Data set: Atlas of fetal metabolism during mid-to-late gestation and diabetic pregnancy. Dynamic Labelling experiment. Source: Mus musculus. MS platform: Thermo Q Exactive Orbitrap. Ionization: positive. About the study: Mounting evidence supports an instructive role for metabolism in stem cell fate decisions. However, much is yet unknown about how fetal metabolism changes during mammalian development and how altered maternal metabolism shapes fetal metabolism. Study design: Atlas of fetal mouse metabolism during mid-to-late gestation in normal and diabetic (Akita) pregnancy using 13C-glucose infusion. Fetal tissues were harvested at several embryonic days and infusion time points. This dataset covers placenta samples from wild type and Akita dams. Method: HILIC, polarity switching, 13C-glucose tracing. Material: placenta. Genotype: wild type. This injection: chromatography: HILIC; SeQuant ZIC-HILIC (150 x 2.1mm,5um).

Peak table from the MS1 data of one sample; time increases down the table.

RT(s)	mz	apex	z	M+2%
1605	95.0858	8.4e4	-	-
1605	123.9642	3.3e3	-	-
1605	463.9528	3.1e3	-	-
1605	179.1063	2.2e3	-	-
1609	413.8588	4.4e3	-	-
1609	665.8181	4.0e3	-	-
1609	243.1484	3.5e3	-	-
1609	815.7456	3.5e3	-	-
1609	271.2258	3.1e3	-	-
1612	304.2990	5.1e3	-	-
1612	581.8359	4.8e3	-	-
1612	393.8630	4.2e3	-	-
1612	446.4248	3.7e3	-	-
1612	194.0978	3.4e3	-	-
1612	877.7473	3.4e3	-	-
1612	166.1070	3.1e3	-	-
1612	241.2157	2.7e3	-	-
1615	488.4155	4.1e3	-	-
1615	181.0967	4.0e3	-	-
1615	72.0449	3.1e3	-	-
1615	139.0861	2.6e3	-	-
1619	625.7844	6.5e3	-	-
1619	773.7555	3.5e3	-	-
1619	280.1616	2.7e3	-	-
1619	300.2009	2.5e3	-	-
1622	519.8370	9.7e3	-	-
1622	99.0807	3.5e3	-	-
1622	213.0357	3.4e3	-	-
1622	185.1170	3.0e3	-	-
1622	129.1272	2.8e3	-	-
1626	729.7907	5.3e3	-	-
1626	762.7633	5.2e3	-	-
1626	541.3976	3.7e3	-	-
1626	539.8451	3.6e3	-	-
1626	96.0809	3.3e3	-	-
1626	128.0816	2.3e3	-	-
1629	153.1020	3.3e3	-	-
1632	128.9483	4.6e4	-	-
1632	718.7999	4.3e3	-	-
1632	388.2529	3.9e3	-	-
